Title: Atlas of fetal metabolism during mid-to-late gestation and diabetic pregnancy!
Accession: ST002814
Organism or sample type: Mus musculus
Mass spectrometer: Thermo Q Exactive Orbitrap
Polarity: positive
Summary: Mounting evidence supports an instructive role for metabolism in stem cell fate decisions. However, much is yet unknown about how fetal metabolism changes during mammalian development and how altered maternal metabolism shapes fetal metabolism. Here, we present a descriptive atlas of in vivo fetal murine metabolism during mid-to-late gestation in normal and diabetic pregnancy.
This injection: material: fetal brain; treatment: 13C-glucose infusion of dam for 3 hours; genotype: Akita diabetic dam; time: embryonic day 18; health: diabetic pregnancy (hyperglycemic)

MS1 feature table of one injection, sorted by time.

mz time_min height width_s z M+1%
116.1435 6.47 3.4e4 26 - -
104.0590 6.47 3.4e4 16 - -
104.0433 6.47 3.0e4 25 - -
213.0154 6.47 2.7e4 28 - -
419.1371 6.47 2.3e4 22 - -
238.0918 6.47 2.1e4 19 - -
223.0960 6.47 1.8e4 16 - -
215.1386 6.47 1.3e4 22 - -
269.0392 6.52 1.5e5 19 - -
139.0177 6.52 6.8e4 97 - -
279.1180 6.52 5.0e4 22 - -
275.1344 6.52 4.0e4 22 - -
199.0363 6.52 3.6e4 19 - -
230.0419 6.52 3.6e4 19 - -
163.0711 6.52 3.5e4 22 - -
160.0606 6.52 3.5e4 19 - -
156.1020 6.52 3.1e4 32 - -
291.0208 6.52 3.0e4 22 - -
106.0865 6.52 2.9e4 157 - -
129.0659 6.52 2.9e4 29 - -
260.0736 6.52 2.1e4 16 - -
480.1263 6.52 2.0e4 13 - -
150.0759 6.52 2.0e4 22 - -
141.1133 6.52 1.8e4 38 - -
178.1154 6.52 1.5e4 22 - -
257.1685 6.52 1.3e4 19 - -
167.0483 6.57 1.1e5 22 - -
162.0758 6.57 6.7e4 44 - -
413.0964 6.57 6.6e4 19 - -
342.2015 6.57 5.6e4 22 - -
254.0689 6.57 4.8e4 25 - -
145.0494 6.57 4.5e4 25 - -
262.1284 6.57 3.7e4 19 - -
344.0887 6.57 3.4e4 29 - -
104.0823 6.57 3.3e4 32 - -
230.0268 6.57 3.0e4 41 - -
174.0395 6.57 2.8e4 35 - -
201.1072 6.57 2.7e4 35 - -
142.0862 6.57 2.6e4 47 - -
305.1271 6.57 2.4e4 16 - -
274.1756 6.57 2.3e4 35 - -
196.0803 6.57 2.2e4 51 - -
295.1132 6.57 2.1e4 16 - -
190.1185 6.57 2.0e4 16 - -
189.1133 6.57 1.6e4 19 - -
391.9599 6.57 1.6e4 16 - -
208.1543 6.57 1.5e4 19 - -
195.1219 6.57 1.4e4 19 - -
224.1277 6.57 1.4e4 29 - -
332.1848 6.57 1.4e4 22 - -
115.0756 6.57 1.3e4 22 - -
192.0500 6.63 1.9e5 47 - -
322.1060 6.63 1.6e5 22 - -
225.0713 6.63 1.1e5 35 - -
210.0607 6.63 7.5e4 29 - -
76.0399 6.63 7.3e4 53 - -
204.0977 6.63 5.8e4 25 - -
286.1489 6.63 5.8e4 16 - -
164.0665 6.63 5.6e4 48 - -
168.0765 6.63 3.8e4 25 - -
330.1289 6.63 3.6e4 22 - -
164.0916 6.63 3.5e4 50 - -
208.0449 6.63 3.0e4 44 - -
220.0636 6.63 2.9e4 19 - -
209.0768 6.63 2.8e4 35 - -
250.0737 6.63 2.6e4 19 - -
264.1076 6.63 2.4e4 22 - -
123.0553 6.63 2.1e4 41 - -
228.2319 6.63 1.8e4 22 - -
206.1750 6.63 1.5e4 22 - -
200.1127 6.68 1.8e5 19 - -
189.1062 6.68 1.1e5 22 - -
208.0781 6.68 8.6e4 22 - -
384.1489 6.68 5.8e4 25 - -
248.1123 6.68 5.4e4 19 - -
192.0653 6.68 5.1e4 22 - -
165.0756 6.68 4.7e4 19 - -
309.0413 6.68 4.3e4 22 - -
210.0848 6.68 4.0e4 19 - -
206.1329 6.68 4.0e4 19 - -
147.0650 6.68 3.3e4 19 - -
304.0863 6.68 3.3e4 16 - -
277.0887 6.68 3.1e4 29 - -
574.0928 6.68 3.1e4 16 - -
351.1575 6.68 2.7e4 19 - -
209.0816 6.68 2.3e4 22 - -
226.1081 6.68 2.2e4 32 - -
272.1334 6.68 2.2e4 16 - -
234.1081 6.68 2.2e4 25 - -
186.0963 6.68 1.8e4 13 - -
171.0993 6.68 1.4e4 25 - -
241.1290 6.73 1.4e5 22 - -
176.1279 6.73 1.1e5 22 - -
221.0419 6.73 9.9e4 22 - -
228.1074 6.73 9.1e4 29 - -
301.1421 6.73 6.8e4 19 - -
332.0745 6.73 6.1e4 19 - -
416.1558 6.73 5.9e4 19 - -
212.0504 6.73 5.3e4 19 - -
350.1008 6.73 4.9e4 19 - -
212.1358 6.73 4.4e4 44 - -
260.1713 6.73 4.1e4 16 - -
190.0820 6.73 4.0e4 22 - -
117.0661 6.73 3.5e4 32 - -
212.0774 6.73 3.3e4 29 - -
210.0970 6.73 3.1e4 28 - -
387.1466 6.73 3.1e4 13 - -
246.1332 6.73 2.5e4 51 - -
382.1997 6.73 2.4e4 31 - -
227.0621 6.73 2.0e4 13 - -
212.0624 6.78 1.7e5 40 - -
212.1294 6.78 1.6e5 34 - -
252.1074 6.78 1.6e5 22 1 21
288.1379 6.78 1.5e5 19 - -
406.1310 6.78 1.4e5 25 - -
212.0864 6.78 1.2e5 31 - -
212.0146 6.78 9.0e4 28 - -
387.0183 6.78 4.4e4 19 - -
255.1173 6.78 4.2e4 19 - -
200.1033 6.78 3.7e4 35 - -
372.0830 6.78 2.8e4 19 - -
171.1376 6.78 2.8e4 60 - -
422.1049 6.78 2.4e4 19 - -
345.1681 6.78 2.3e4 13 - -
230.1139 6.78 2.2e4 25 - -
277.0997 6.78 1.7e4 13 - -
280.1618 6.78 1.2e4 25 - -
304.0995 6.84 1.9e5 19 1 21
274.0910 6.84 1.7e5 22 - -
302.1438 6.84 1.5e5 16 - -
205.1181 6.84 1.5e5 22 - -
292.1021 6.84 1.2e5 19 - -
314.0839 6.84 1.1e5 16 - -
164.0292 6.84 1.1e5 19 - -
174.0760 6.84 9.6e4 19 - -
300.1284 6.84 9.5e4 16 - -
213.0847 6.84 7.6e4 16 - -
84.0449 6.84 6.0e4 19 - -
235.0695 6.84 5.4e4 16 - -
503.2072 6.84 5.3e4 16 - -
411.1599 6.84 4.8e4 13 - -
310.1198 6.84 4.5e4 19 - -
346.1236 6.84 4.4e4 13 - -
543.1818 6.84 4.2e4 13 - -
195.0876 6.84 4.2e4 208 - -
249.0366 6.84 4.1e4 16 - -
187.1074 6.84 3.8e4 22 - -
441.1544 6.84 3.7e4 22 - -
327.1026 6.84 3.0e4 13 - -
252.1437 6.84 2.7e4 79 - -
280.1094 6.84 2.7e4 13 - -
320.0734 6.84 2.6e4 16 - -
236.1124 6.84 2.6e4 35 - -
219.0973 6.84 2.6e4 19 - -
487.2782 6.84 2.4e4 16 - -
193.0817 6.84 2.2e4 19 - -
157.1222 6.84 1.8e4 35 - -
358.1965 6.89 1.7e5 16 - -
212.1054 6.89 1.5e5 22 - -
181.0330 6.89 1.4e5 16 - -
212.1748 6.89 1.4e5 19 - -
198.0427 6.89 1.2e5 19 - -
213.0942 6.89 1.2e5 47 - -
219.0263 6.89 1.1e5 41 - -
193.0945 6.89 1.0e5 69 - -
219.0473 6.89 9.7e4 13 - -
212.1039 6.89 9.6e4 34 - -
290.1341 6.89 9.3e4 13 - -
380.1505 6.89 8.1e4 16 - -
396.1281 6.89 8.1e4 16 - -
202.0681 6.89 7.4e4 25 - -
232.0425 6.89 7.3e4 35 - -
401.2135 6.89 6.2e4 22 - -
266.0833 6.89 5.2e4 13 - -
212.1114 6.89 5.1e4 38 - -
89.1078 6.89 4.6e4 48 - -
330.1385 6.89 4.3e4 22 - -
148.0602 6.89 4.2e4 25 - -
311.1077 6.89 4.1e4 19 - -
102.0664 6.89 2.8e4 16 - -
313.1227 6.89 2.7e4 19 - -
102.0279 6.89 2.4e4 16 - -
402.1895 6.89 2.4e4 13 - -
159.0511 6.89 1.9e4 16 - -
186.1235 6.89 1.8e4 25 - -
231.0971 6.89 1.6e4 16 - -
188.0915 6.89 1.3e4 22 - -
279.0470 6.94 1.8e5 16 - -
268.1296 6.94 1.5e5 15 - -
120.0489 6.94 1.2e5 19 - -
302.1343 6.94 1.1e5 16 - -
120.0714 6.94 1.0e5 19 - -
209.0725 6.94 9.4e4 12 - -
188.1028 6.94 9.1e4 22 - -
269.1325 6.94 8.7e4 12 - -
474.1610 6.94 8.6e4 13 - -
120.0743 6.94 7.5e4 22 - -
120.0570 6.94 7.5e4 12 - -
189.0867 6.94 6.9e4 19 - -
308.0903 6.94 5.6e4 37 - -
146.1650 6.94 5.5e4 47 - -
186.1065 6.94 4.4e4 40 - -
309.1286 6.99 1.6e5 43 - -
385.1533 6.99 1.3e5 9 - -
223.0809 6.99 1.2e5 22 - -
120.0588 6.99 6.9e4 22 - -
328.1134 6.99 6.5e4 12 - -
133.0606 6.99 6.1e4 16 - -
91.0586 6.99 4.8e4 22 - -
157.0800 7.04 2.0e5 12 - -
446.1577 7.04 1.6e5 15 - -
486.2202 7.04 1.3e5 12 - -
110.0715 7.04 1.3e5 15 - -
383.0856 7.04 1.3e5 22 - -
284.0793 7.04 1.2e5 21 - -
204.1172 7.04 6.6e4 12 - -
445.1627 7.04 4.8e4 19 - -
258.0792 7.09 1.7e5 21 - -
258.0508 7.09 1.7e5 15 - -
86.0960 7.09 7.9e4 12 - -
258.0751 7.15 1.3e5 15 - -
715.1252 7.25 1.6e5 24 - -
257.0796 7.25 1.3e5 18 - -
263.0325 7.25 1.2e5 15 - -
90.0326 7.25 9.3e4 24 - -
301.1265 7.29 1.3e5 12 - -
251.0785 7.29 9.3e4 21 - -
127.0190 7.34 2.0e5 15 - -
361.1642 7.34 1.9e5 15 - -
91.2857 7.34 1.2e5 24 - -
479.1387 7.39 1.8e5 27 - -
126.0319 7.39 1.7e5 18 - -
503.0602 7.39 1.5e5 12 - -
473.0836 7.39 1.4e5 21 - -
628.0748 7.39 1.2e5 12 - -
249.1552 7.39 9.8e4 27 - -
235.0412 7.44 1.7e5 18 - -
789.1288 7.50 1.8e5 21 - -
723.1112 7.50 1.4e5 21 - -
73.7901 7.55 6.1e4 15 - -
110.0715 7.60 1.9e5 27 - -
152.0929 7.60 1.6e5 18 - -
123.0555 7.60 1.6e5 21 - -
192.0498 7.60 1.6e5 18 - -
189.1230 7.60 1.2e5 12 - -
559.1567 7.60 1.1e5 18 - -
171.0762 7.60 1.0e5 12 - -
358.1633 7.65 1.6e5 18 - -
177.0389 7.65 1.2e5 18 - -
413.0884 7.65 9.9e4 12 - -
170.0921 7.65 8.1e4 45 - -
349.1169 7.65 6.9e4 24 - -
523.0463 7.65 6.6e4 12 - -
433.1047 7.69 1.7e5 18 - -
250.1392 7.69 1.2e5 12 - -
683.1323 7.69 6.1e4 15 - -
194.1173 7.69 5.9e4 18 - -
157.0737 7.69 3.8e4 12 - -
105.0776 7.75 1.1e5 12 - -
229.0847 7.75 1.0e5 15 - -
105.0852 7.75 8.2e4 21 - -
342.2011 7.75 7.3e4 18 - -
230.1397 7.75 6.4e4 213 - -
105.0450 7.75 6.0e4 21 - -
434.1424 7.75 4.2e4 12 - -
201.0537 7.75 3.3e4 15 - -
266.1227 7.79 1.9e5 18 - -
615.1726 7.79 8.5e4 12 - -
293.1336 7.79 8.2e4 15 - -
273.0742 7.79 6.7e4 18 - -
227.1132 7.79 6.4e4 12 - -
361.1818 7.79 5.5e4 15 - -
172.1160 7.79 4.8e4 18 - -
272.1428 7.79 4.4e4 15 - -
146.1651 7.79 3.0e4 40 - -
104.0662 7.84 1.9e5 18 - -
104.0568 7.84 1.8e5 27 - -
104.0848 7.84 1.7e5 15 - -
330.0717 7.84 1.6e5 15 - -
291.0838 7.84 1.5e5 27 - -
104.0756 7.84 1.3e5 21 - -
391.1365 7.84 1.1e5 18 - -
523.1453 7.84 1.1e5 15 - -
104.0865 7.84 1.0e5 15 - -
105.1024 7.84 9.3e4 24 - -
531.1344 7.84 6.6e4 34 - -
89.0705 7.84 6.5e4 18 - -
305.1004 7.84 5.9e4 15 - -
308.0307 7.84 5.5e4 12 - -
168.0321 7.84 4.6e4 15 - -
98.9835 7.89 1.1e5 18 - -
319.1251 7.89 8.1e4 15 - -
293.0906 7.89 7.4e4 21 - -
128.0705 7.89 5.8e4 21 - -
107.0745 7.89 5.2e4 12 - -
519.1769 7.89 3.9e4 18 - -
296.0897 7.89 3.8e4 21 - -
150.0754 7.89 3.4e4 31 - -
287.1358 7.94 1.6e5 18 - -
198.0523 7.94 1.3e5 21 - -
315.1421 7.94 1.1e5 21 - -
435.1261 7.94 9.8e4 18 - -
431.1170 7.94 5.7e4 15 - -
503.1281 7.94 4.8e4 15 - -
102.0553 7.99 1.8e5 27 - -
148.1077 7.99 1.7e5 18 - -
339.1415 7.99 1.5e5 18 - -
148.0541 7.99 1.3e5 24 - -
477.1590 7.99 9.7e4 21 - -
80.9733 7.99 8.1e4 12 - -
203.1138 7.99 6.1e4 15 - -
330.1693 7.99 3.8e4 196 - -
104.1062 7.99 3.3e4 18 - -
367.1627 8.04 1.7e5 18 - -
582.2106 8.04 1.5e5 15 - -
367.0614 8.04 1.3e5 15 - -
421.1100 8.04 1.2e5 18 - -
86.0961 8.04 1.1e5 18 - -
353.1074 8.04 1.0e5 18 - -
156.0416 8.04 9.2e4 25 - -
136.0508 8.04 8.3e4 12 - -
331.0688 8.04 7.3e4 27 - -
71.0729 8.04 7.3e4 18 - -
493.1210 8.04 6.8e4 21 - -
103.0586 8.04 5.7e4 25 - -
425.0428 8.04 5.2e4 24 - -
150.0470 8.04 4.5e4 24 - -
389.1205 8.09 1.9e5 15 - -
222.0287 8.09 1.6e5 22 - -
194.1385 8.09 1.2e5 117 - -
366.9509 8.09 7.9e4 18 - -
238.0445 8.09 7.8e4 30 - -
513.1374 8.09 7.8e4 27 - -
297.5878 8.09 6.8e4 15 - -
154.0440 8.09 5.4e4 40 - -
148.0834 8.09 4.9e4 25 - -
149.0153 8.09 4.6e4 18 - -
117.0911 8.09 3.9e4 49 - -
71.0716 8.09 2.6e4 25 - -
246.0789 8.15 1.4e5 37 - -
148.0120 8.15 1.2e5 25 - -
336.1394 8.15 1.0e5 19 - -
359.1206 8.15 8.6e4 16 - -
274.0678 8.15 8.2e4 16 - -
384.1139 8.15 7.5e4 22 - -
177.1000 8.15 6.9e4 19 - -
113.0711 8.15 6.0e4 22 - -
119.0897 8.15 5.5e4 441 - -
144.0653 8.15 5.5e4 46 - -
176.0403 8.15 5.4e4 19 - -
88.0398 8.20 1.3e5 25 - -
116.0344 8.20 1.2e5 22 - -
198.0843 8.20 1.1e5 16 - -
177.0523 8.20 7.2e4 13 - -
263.0491 8.20 7.0e4 52 - -
359.1472 8.20 6.4e4 34 - -
329.1483 8.20 6.3e4 16 - -
485.1285 8.20 5.6e4 13 - -
349.1170 8.20 3.9e4 53 - -
119.0583 8.20 2.5e4 13 - -
176.0816 8.25 1.3e5 16 - -
137.0546 8.25 8.5e4 19 - -
221.1127 8.25 7.2e4 19 - -
214.0106 8.25 6.1e4 16 - -
271.1033 8.25 4.9e4 16 - -
428.1779 8.25 4.1e4 13 - -
207.0974 8.25 3.9e4 19 - -
328.1244 8.25 3.5e4 12 - -
381.0785 8.25 2.8e4 12 - -
134.0500 8.25 2.8e4 16 - -
115.0697 8.25 1.5e4 35 - -
245.1127 8.30 1.9e5 22 1 18
302.0629 8.30 1.9e5 22 1 22
360.1494 8.30 1.4e5 34 - -
661.1278 8.30 5.6e4 12 - -
284.0523 8.30 4.3e4 19 - -
275.0520 8.30 4.3e4 16 - -
309.0680 8.30 2.4e4 12 - -
416.0528 8.30 2.2e4 12 - -
245.5625 8.35 1.7e5 19 2 29
195.0028 8.35 1.5e5 19 - -
190.0470 8.35 1.4e5 19 - -
112.0508 8.35 1.4e5 19 - -
356.0862 8.35 1.3e5 19 1 17
212.1761 8.35 1.0e5 35 - -
306.0577 8.35 8.3e4 12 - -
264.0390 8.35 5.6e4 22 - -
238.0918 8.35 5.1e4 22 - -
365.1048 8.35 4.6e4 22 - -
560.0779 8.35 4.3e4 16 - -
270.1000 8.35 4.3e4 19 - -
360.0600 8.35 4.1e4 16 - -
187.0186 8.35 3.4e4 19 - -
306.0926 8.35 3.3e4 19 - -
359.0962 8.35 3.2e4 19 - -
193.0576 8.35 3.1e4 19 - -
248.0528 8.35 3.0e4 19 - -
308.0647 8.35 2.8e4 19 - -
166.1073 8.35 2.8e4 226 - -
192.0498 8.35 2.8e4 31 - -
